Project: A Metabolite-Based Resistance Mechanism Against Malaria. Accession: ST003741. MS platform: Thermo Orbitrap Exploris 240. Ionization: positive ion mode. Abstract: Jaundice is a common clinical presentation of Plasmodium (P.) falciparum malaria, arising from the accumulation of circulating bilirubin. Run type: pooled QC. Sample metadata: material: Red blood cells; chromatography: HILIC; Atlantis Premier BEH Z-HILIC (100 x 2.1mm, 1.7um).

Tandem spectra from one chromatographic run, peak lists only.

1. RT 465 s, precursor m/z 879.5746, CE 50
strong (>30%): 122.924 206.886 290.847
medium (5-30%): 162.840 504.792 861.351

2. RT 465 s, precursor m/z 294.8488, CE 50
strong (>30%): 124.922
medium (5-30%): 84.974 115.845 122.925 126.921 126.941

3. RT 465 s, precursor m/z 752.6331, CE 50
strong (>30%): 144.180 255.873 312.127 371.025 467.669 617.356 746.837

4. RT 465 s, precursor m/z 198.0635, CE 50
strong (>30%): 55.931 72.190 80.536 97.059 104.396 121.373 122.153

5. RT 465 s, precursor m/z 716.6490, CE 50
strong (>30%): 84.521 104.376 239.484

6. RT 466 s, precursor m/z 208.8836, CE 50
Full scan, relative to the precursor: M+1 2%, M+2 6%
strong (>30%): 122.925 124.922
medium (5-30%): 126.213 207.380

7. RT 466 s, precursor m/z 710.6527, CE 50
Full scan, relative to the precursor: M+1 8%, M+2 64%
strong (>30%): 122.924 206.886
medium (5-30%): 172.795 290.847 479.394
weak (<5%): 93.062 109.004

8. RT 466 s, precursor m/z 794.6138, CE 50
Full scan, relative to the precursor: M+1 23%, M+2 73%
strong (>30%): 122.924 206.885
medium (5-30%): 290.847
weak (<5%): 147.871 150.826 262.088 351.866

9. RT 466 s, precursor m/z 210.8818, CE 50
strong (>30%): 54.511 57.484 59.154 59.205 78.730 88.928 94.274

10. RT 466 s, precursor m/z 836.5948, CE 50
strong (>30%): 122.925 200.044 322.371 592.727 651.240

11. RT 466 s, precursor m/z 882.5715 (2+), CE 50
strong (>30%): 156.074 182.366 206.884 208.883 250.387 257.408 258.596 290.850 372.451 644.223 1164.489 1543.131

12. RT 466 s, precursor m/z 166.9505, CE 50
strong (>30%): 45.531 57.845 58.836 59.361 70.286 79.601 84.063 97.307 116.692

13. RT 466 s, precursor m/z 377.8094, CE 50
strong (>30%): 50.236 65.270 69.535 77.153 98.092 197.949 228.523

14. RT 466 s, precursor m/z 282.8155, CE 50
strong (>30%): 57.269 70.746 108.180 114.893 266.067 278.849

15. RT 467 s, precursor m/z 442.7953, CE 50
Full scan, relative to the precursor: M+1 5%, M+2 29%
strong (>30%): 54.409 90.850 113.497 122.925 142.680 175.777 236.929 415.120

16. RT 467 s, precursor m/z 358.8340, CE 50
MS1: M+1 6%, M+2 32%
strong (>30%): 96.019 124.972 196.063 200.872

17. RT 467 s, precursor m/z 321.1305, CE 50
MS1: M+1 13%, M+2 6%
strong (>30%): 61.916 78.035 232.714

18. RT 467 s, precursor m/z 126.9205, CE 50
strong (>30%): 40.961 67.100 95.028 95.055

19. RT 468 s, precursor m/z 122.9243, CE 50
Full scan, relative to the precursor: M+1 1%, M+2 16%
strong (>30%): 76.094 80.049 122.925
medium (5-30%): 72.930

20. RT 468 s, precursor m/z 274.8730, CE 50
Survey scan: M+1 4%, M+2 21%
strong (>30%): 50.362 91.045 122.925 191.960

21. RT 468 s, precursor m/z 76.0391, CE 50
strong (>30%): 42.449 53.882 66.185 76.039

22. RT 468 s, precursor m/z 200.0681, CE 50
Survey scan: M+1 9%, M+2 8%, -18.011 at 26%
strong (>30%): 46.060 47.349 51.725 52.614 64.661 66.225 67.847 138.214 200.072

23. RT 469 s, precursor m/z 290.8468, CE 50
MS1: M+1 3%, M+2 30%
strong (>30%): 122.924
weak (<5%): 50.181 52.296 58.587 65.664 67.404 76.777 95.923 125.687 191.525

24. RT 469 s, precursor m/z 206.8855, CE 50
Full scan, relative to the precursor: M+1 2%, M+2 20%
strong (>30%): 122.925
medium (5-30%): 113.756 132.018

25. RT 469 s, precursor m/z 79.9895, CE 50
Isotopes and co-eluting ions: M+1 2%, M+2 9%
strong (>30%): 58.749

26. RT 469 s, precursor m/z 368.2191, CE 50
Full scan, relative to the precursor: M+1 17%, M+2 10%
strong (>30%): 51.133 52.587 58.750 71.270 170.779 339.144 356.723

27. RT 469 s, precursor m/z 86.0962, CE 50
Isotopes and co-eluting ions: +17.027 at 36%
strong (>30%): 86.096
medium (5-30%): 44.049

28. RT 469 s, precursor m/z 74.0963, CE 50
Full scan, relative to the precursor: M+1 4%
strong (>30%): 74.096
medium (5-30%): 46.065

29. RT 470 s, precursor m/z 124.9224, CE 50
strong (>30%): 40.961
medium (5-30%): 51.921 59.932

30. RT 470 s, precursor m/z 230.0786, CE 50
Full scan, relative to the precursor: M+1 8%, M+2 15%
strong (>30%): 51.788

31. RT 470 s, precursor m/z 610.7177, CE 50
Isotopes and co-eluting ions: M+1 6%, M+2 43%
strong (>30%): 75.490 122.925 133.362 152.364 246.414 252.780 349.545

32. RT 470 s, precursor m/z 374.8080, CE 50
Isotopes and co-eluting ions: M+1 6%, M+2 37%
strong (>30%): 119.687 173.038 319.742

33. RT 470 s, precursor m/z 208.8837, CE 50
strong (>30%): 48.683 56.468 57.009 72.557 79.851 82.714 132.467

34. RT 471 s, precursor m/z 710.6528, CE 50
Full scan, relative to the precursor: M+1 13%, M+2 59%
strong (>30%): 122.925 190.886 201.503 206.885 245.512

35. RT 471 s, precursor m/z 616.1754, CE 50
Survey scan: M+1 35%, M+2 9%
strong (>30%): 497.145 498.150 557.159 616.173
medium (5-30%): 221.920 367.659 461.176

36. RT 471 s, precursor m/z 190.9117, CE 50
strong (>30%): 72.108 78.538 91.579

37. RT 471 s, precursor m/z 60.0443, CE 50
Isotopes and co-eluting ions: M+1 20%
strong (>30%): 43.018 60.044
weak (<5%): 42.034 52.227

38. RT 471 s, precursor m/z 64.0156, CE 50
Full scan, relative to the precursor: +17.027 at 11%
strong (>30%): 49.877 50.665 54.911

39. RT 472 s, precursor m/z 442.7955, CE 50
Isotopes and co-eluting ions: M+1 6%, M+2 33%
strong (>30%): 53.037 53.985 72.985 73.066 122.925 167.107 336.815

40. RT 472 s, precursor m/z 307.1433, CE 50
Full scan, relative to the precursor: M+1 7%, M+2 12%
strong (>30%): 58.958 117.007 145.008 147.083 160.197 185.039 261.138 287.695

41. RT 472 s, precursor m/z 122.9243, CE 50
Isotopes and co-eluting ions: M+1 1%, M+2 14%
strong (>30%): 76.094 80.049
medium (5-30%): 73.018

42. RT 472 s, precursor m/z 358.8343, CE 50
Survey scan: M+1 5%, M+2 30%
strong (>30%): 99.061 122.925 266.975 333.411

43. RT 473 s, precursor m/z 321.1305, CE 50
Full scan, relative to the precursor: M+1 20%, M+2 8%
strong (>30%): 58.131 62.501 65.153 292.348

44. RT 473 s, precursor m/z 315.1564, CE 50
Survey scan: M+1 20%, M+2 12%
strong (>30%): 56.085 60.594 98.664 246.420

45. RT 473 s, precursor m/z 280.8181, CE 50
strong (>30%): 58.647 93.477 99.974 108.595 112.896 154.613 276.617

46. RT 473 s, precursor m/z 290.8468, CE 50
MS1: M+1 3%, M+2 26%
strong (>30%): 122.924
medium (5-30%): 66.534 100.462 103.258 112.484 122.500 128.297 129.621 174.359 271.371 272.565

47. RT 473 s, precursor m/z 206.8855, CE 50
strong (>30%): 50.679 55.280 122.926 148.308

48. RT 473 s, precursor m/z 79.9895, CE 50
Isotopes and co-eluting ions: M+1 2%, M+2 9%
strong (>30%): 40.796 49.201 51.914

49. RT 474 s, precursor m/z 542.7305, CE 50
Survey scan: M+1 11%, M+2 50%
strong (>30%): 90.086 91.776 93.159 122.925 190.558 218.390

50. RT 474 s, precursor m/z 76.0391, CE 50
strong (>30%): 49.311 60.688 62.522

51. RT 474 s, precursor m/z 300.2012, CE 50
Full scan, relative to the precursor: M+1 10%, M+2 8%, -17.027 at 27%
strong (>30%): 51.016 62.035 72.997 184.981

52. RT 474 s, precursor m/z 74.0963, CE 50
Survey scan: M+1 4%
strong (>30%): 74.096
medium (5-30%): 46.065

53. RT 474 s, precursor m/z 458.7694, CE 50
strong (>30%): 105.979 122.924 228.433 254.200

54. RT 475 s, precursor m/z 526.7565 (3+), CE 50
strong (>30%): 162.965 285.483 860.832 1243.724

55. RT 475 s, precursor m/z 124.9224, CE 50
strong (>30%): 40.961 78.896 104.015

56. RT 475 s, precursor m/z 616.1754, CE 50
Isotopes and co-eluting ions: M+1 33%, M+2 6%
strong (>30%): 497.142 498.152 557.164 616.176
medium (5-30%): 135.130 255.908

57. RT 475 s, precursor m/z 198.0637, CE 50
strong (>30%): 53.854 78.742 80.103 118.493

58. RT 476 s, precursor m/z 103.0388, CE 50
strong (>30%): 58.065 60.613 86.096
medium (5-30%): 76.214

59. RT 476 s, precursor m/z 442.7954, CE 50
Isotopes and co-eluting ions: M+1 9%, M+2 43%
strong (>30%): 52.894 53.564 56.133 63.567 67.660 78.669 122.925 217.176

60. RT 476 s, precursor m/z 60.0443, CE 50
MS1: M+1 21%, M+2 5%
strong (>30%): 43.018 60.044
weak (<5%): 42.034 44.470 54.747

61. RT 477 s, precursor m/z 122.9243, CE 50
strong (>30%): 76.094 80.050
medium (5-30%): 73.030

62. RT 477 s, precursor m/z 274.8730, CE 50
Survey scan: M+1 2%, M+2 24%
strong (>30%): 84.691 122.925 202.622

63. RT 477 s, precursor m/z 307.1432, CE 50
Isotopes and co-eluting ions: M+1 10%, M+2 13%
strong (>30%): 145.006 185.038 187.055 261.139
medium (5-30%): 112.991 185.114 203.048
